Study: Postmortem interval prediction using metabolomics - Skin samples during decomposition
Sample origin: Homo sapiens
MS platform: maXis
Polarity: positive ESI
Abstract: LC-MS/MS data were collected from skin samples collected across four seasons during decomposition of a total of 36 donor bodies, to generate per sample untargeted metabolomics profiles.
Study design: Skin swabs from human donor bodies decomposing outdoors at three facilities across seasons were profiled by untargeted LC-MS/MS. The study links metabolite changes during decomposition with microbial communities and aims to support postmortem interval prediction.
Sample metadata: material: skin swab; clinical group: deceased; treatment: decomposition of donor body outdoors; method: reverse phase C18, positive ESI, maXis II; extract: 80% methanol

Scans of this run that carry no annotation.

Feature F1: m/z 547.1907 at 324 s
105.0310[7]
107.0866[8]
129.0518[6]
149.0573[7]
189.0906[10]
213.1405[9]
215.1309[10]
231.1195[6]
233.0785[17]
247.1324[6]
273.0436[7]
291.1826[6]
301.2011[9]
334.1869[6]
337.0397[15]
337.1049[100]
338.0971[16]
338.1212[25]
392.1432[7]
413.3279[7]
429.2571[10]
479.0714[7]
502.3214[7]
515.3212[26]
532.3561[6]
533.3157[7]
545.2898[9]
545.3534[16]

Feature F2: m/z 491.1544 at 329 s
105.0340[25]
106.0292[3]
149.0607[16]
150.0640[4]
160.9909[15]
178.9976[5]
197.0059[7]
215.0256[6]
241.0416[2]
249.0445[2]
267.0544[8]
268.0591[3]
273.0677[2]
285.0592[5]
334.0938[100]
335.0961[8]
335.1552[2]
371.0775[13]
372.0731[3]
389.0908[9]
474.9958[2]
475.1004[29]
476.1117[9]

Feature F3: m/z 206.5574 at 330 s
95.0855[17]
105.0327[100]
106.0398[20]
160.9925[11]
178.9964[13]
197.0223[10]
197.9987[13]

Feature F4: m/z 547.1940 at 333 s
233.0811[13]
234.0760[3]
337.0434[6]
337.1058[100]
337.2384[2]
338.1097[21]
339.1112[3]
545.1729[6]
545.2867[5]
545.3713[6]

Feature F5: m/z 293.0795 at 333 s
93.0672[3]
105.0258[2]
111.1182[2]
115.1120[2]
121.0672[2]
147.0775[2]
149.0553[7]
161.0530[2]
170.1216[3]
172.0914[3]
173.1334[2]
178.1137[2]
179.0720[4]
180.0300[3]
189.1139[2]
191.1061[3]
211.1252[3]
217.1450[2]
225.0484[2]
231.1431[2]
235.2094[3]
253.2228[2]
275.1809[3]
275.1996[6]
277.2166[8]
291.1782[3]
291.2182[2]
293.0790[100]

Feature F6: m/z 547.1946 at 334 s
215.1286[3]
233.0787[15]
337.1056[100]
337.2415[6]
338.0388[5]
338.1093[34]
339.0992[3]
339.1194[3]
513.3417[2]
545.3392[4]

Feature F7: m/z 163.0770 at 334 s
105.0367[18]
107.0642[9]
119.0810[8]
163.0740[100]

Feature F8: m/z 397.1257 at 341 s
99.0839[8]
111.0476[11]
125.1053[12]
157.0242[14]
163.0784[25]
199.1368[9]
217.0244[9]
219.0556[11]
221.1596[10]
225.0446[10]
231.0512[12]
245.0723[100]
246.0810[10]
251.0519[9]
260.1645[10]
273.2136[9]
278.0941[9]
285.1996[9]
293.1732[9]
311.1512[9]
337.0919[20]
339.1579[9]
350.1187[12]
357.1675[9]
395.1111[29]
395.1473[12]
395.2428[17]
397.1264[91]

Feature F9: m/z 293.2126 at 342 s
127.1102[44]
133.1070[60]
139.0995[45]
149.1047[43]
152.1066[46]
159.0689[57]
163.1164[38]
165.1208[43]
181.0814[61]
182.9717[44]
191.0754[49]
191.1110[40]
197.0182[43]
210.1924[58]
223.1281[46]
229.1432[39]
233.1758[38]
237.1603[42]
238.1505[38]
246.1702[39]
251.2064[42]
257.1108[41]
269.0753[39]
274.2576[38]
275.1828[100]
277.2078[54]
290.1350[32]
291.1631[54]

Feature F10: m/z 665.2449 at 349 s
87.0419[5]
148.0560[5]
163.0721[6]
191.0442[4]
213.1656[5]
237.1046[4]
243.1279[4]
265.1526[4]
285.8898[4]
289.1252[6]
305.1692[4]
323.1958[9]
335.1882[4]
337.1044[54]
338.1060[5]
345.1808[100]
346.1857[9]
349.2362[4]
351.1225[23]
352.1198[6]
352.2533[4]
353.2028[5]
471.3319[4]
501.3527[4]
627.3787[4]
662.4313[4]
663.3756[8]
663.4221[17]

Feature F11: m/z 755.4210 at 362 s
125.1321[45]
143.0762[40]
169.1010[62]
177.0731[40]
221.1227[45]
256.1790[39]
287.1706[52]
290.1437[42]
337.1007[100]
343.1942[40]
345.1757[46]
357.2130[38]
365.1213[41]
369.1752[57]
387.1948[38]
393.2455[44]
401.2275[49]
417.1317[40]
431.2709[45]
456.2115[48]
523.2924[42]
574.1990[43]
683.3380[53]
683.4377[39]
736.4117[40]
753.2056[42]
753.3000[50]
753.4489[75]

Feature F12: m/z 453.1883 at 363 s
91.0527[2]
129.0524[3]
137.1221[3]
155.0677[3]
160.9904[3]
163.1317[5]
199.0894[4]
207.1023[5]
217.0957[4]
249.0032[3]
255.1700[3]
273.1841[3]
277.1641[3]
279.1795[3]
281.1421[3]
285.0253[4]
285.0657[3]
292.1996[3]
295.0746[10]
312.0460[3]
341.2230[3]
415.3182[3]
435.2893[4]
438.3655[4]
451.1689[3]
451.2330[8]
451.3026[5]
453.1843[100]

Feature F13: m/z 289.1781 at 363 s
89.0576[36]
95.0849[61]
107.0725[82]
117.0686[54]
135.1189[87]
139.1179[44]
158.0474[54]
169.1477[48]
185.0886[60]
195.1388[61]
230.2024[55]
237.2051[65]
271.2131[100]
273.0051[21]
273.1841[49]
287.2040[43]

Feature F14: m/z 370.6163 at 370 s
99.0674[2]
105.0355[61]
106.0378[3]
111.1231[2]
145.0703[3]
162.9956[2]
163.0354[8]
163.0773[100]
164.0779[24]
165.0789[2]
169.0007[2]
200.9902[2]
223.1399[2]
225.0295[2]
235.0026[5]
243.1227[2]
251.0243[2]
278.1598[2]
287.1139[2]
311.0486[3]
311.0800[2]
329.1930[3]
351.3011[3]
355.2628[2]
358.0335[2]
368.1364[3]
369.0570[2]
369.1058[3]

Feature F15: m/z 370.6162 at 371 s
105.0310[66]
148.1232[6]
163.0747[100]
164.0841[9]
182.9752[7]
194.9639[6]
194.9855[5]
215.1751[4]
232.0258[6]
233.0106[5]
238.9956[5]
253.0046[6]
291.2690[6]
301.0001[6]
310.8496[4]
311.2561[5]
315.9929[5]
319.0196[10]
334.2736[5]
335.2993[8]
337.3186[7]
339.0497[7]
347.1853[6]
353.2744[5]
354.3260[5]
368.1040[4]
368.1497[9]
368.2498[33]

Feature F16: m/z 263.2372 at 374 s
81.0700[38]
93.0764[9]
95.0840[29]
109.0984[27]
113.0509[51]
123.1286[40]
133.0997[47]
135.0986[37]
147.1190[26]
163.1438[43]
165.1577[9]
167.1481[16]
179.8672[30]
181.1539[30]
203.1583[18]
203.1846[35]
216.1751[27]
218.1631[12]
239.9741[30]
245.2277[100]
246.1166[43]
246.2350[71]
246.9598[16]
247.2551[25]
247.8377[7]
259.0963[48]

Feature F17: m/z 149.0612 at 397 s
105.0367[40]
110.0836[4]
149.0597[100]

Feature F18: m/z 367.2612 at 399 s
85.1048[3]
89.0381[3]
89.0593[5]
101.0896[4]
107.0912[2]
133.0839[2]
145.1234[19]
153.0363[3]
163.1273[5]
171.0441[14]
227.1036[100]
228.1113[10]
229.1061[2]
364.9944[2]
365.1351[52]
367.2610[60]

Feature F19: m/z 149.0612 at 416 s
105.0331[37]
149.0577[100]

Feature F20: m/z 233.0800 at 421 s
206.0225[1]
233.0790[100]

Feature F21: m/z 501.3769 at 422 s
89.0536[2]
97.0657[2]
118.0783[2]
129.9326[2]
145.1159[1]
209.1217[1]
209.1589[2]
246.1420[1]
255.1660[2]
261.0880[2]
261.1112[5]
262.1173[1]
265.1814[1]
281.1891[2]
281.2556[2]
283.1602[1]
300.2607[1]
319.2205[2]
379.1693[1]
399.2408[1]
420.0895[1]
435.3643[1]
450.2018[1]
480.3669[1]
481.3683[1]
499.2995[5]
499.3581[3]
501.3767[100]

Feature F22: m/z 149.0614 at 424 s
107.6106[11]
149.0591[100]

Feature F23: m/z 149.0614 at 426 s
105.0322[41]
149.0633[100]

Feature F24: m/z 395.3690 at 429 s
82.0774[8]
105.0701[16]
107.0914[11]
113.1394[11]
125.0641[8]
131.0925[7]
131.1106[8]
133.1095[17]
145.1061[11]
157.1022[17]
159.1190[25]
175.1493[12]
196.1268[8]
197.1272[8]
199.1568[13]
227.0497[9]
227.1017[10]
229.0337[7]
251.0434[10]
255.1585[7]
256.2250[8]
273.2435[7]
276.2740[9]
287.2693[10]
353.2972[7]
377.2930[11]
393.2569[8]
395.3737[100]

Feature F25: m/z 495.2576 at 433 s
133.0913[4]
177.0963[3]
187.1567[3]
211.1043[4]
217.0383[2]
249.1427[3]
267.1739[3]
277.1852[3]
291.2284[3]
307.2153[3]
318.1826[3]
325.1159[3]
327.0573[3]
375.2964[3]
383.1266[13]
384.1165[5]
415.3208[3]
431.3468[4]
439.1298[3]
439.1909[23]
440.2006[4]
451.3240[4]
465.3123[3]
477.2389[2]
479.3963[4]
480.4033[4]
493.3216[18]
495.2594[100]

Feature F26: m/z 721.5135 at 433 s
103.0771[68]
134.0778[56]
166.1122[49]
174.1259[54]
184.0698[63]
191.1740[64]
197.0826[87]
205.1134[54]
215.1298[57]
238.1072[56]
248.9747[56]
279.0839[55]
279.2452[66]
293.0479[50]
313.2697[51]
338.0636[55]
365.0944[63]
365.1442[72]
379.2433[75]
462.3292[64]
464.3613[56]
480.2678[87]
488.3540[59]
508.4245[75]
602.3892[63]
705.4186[100]
718.4694[63]
719.4861[72]

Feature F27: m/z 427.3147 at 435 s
95.0863[53]
101.1221[45]
109.0598[51]
127.1505[54]
161.0861[36]
195.1280[47]
198.1290[44]
211.1518[39]
213.1668[37]
245.2251[37]
253.2056[32]
259.1965[36]
269.1149[36]
271.1762[41]
273.2297[38]
285.1863[36]
289.2080[47]
297.2081[32]
301.2191[41]
305.2112[43]
309.2274[36]
339.1299[37]
339.2702[37]
340.2228[33]
409.3329[36]
410.3568[37]
411.3507[100]
425.3474[51]

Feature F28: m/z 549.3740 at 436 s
99.0775[7]
105.0325[8]
115.0783[11]
133.0849[7]
155.1154[6]
163.0730[6]
165.0892[7]
201.1092[14]
234.1330[7]
253.0011[6]
255.2385[6]
295.2294[8]
337.1033[27]
338.1058[7]
344.1232[6]
351.2660[6]
361.2248[6]
369.1660[6]
409.9503[8]
423.1646[6]
496.3463[6]
542.8295[5]
546.3029[7]
546.4090[34]
547.3277[6]
547.3608[10]
547.4171[16]
549.3734[100]

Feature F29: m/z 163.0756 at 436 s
105.0357[100]
122.0636[48]
135.0849[39]

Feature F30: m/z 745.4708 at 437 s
101.0604[13]
129.0558[35]
147.0649[24]
183.0977[50]
201.1127[100]
202.1192[16]
255.1936[60]
273.2066[24]
327.2518[62]
328.2521[14]
329.1146[12]
329.1607[42]
345.2646[14]
346.2692[15]
383.1976[11]
401.1749[18]
401.2168[94]
402.2241[26]
473.3039[22]
527.3499[15]
529.2569[41]
545.3436[14]
545.3648[15]
601.3194[28]
602.3157[13]
673.4250[48]
674.4094[29]
745.4657[19]
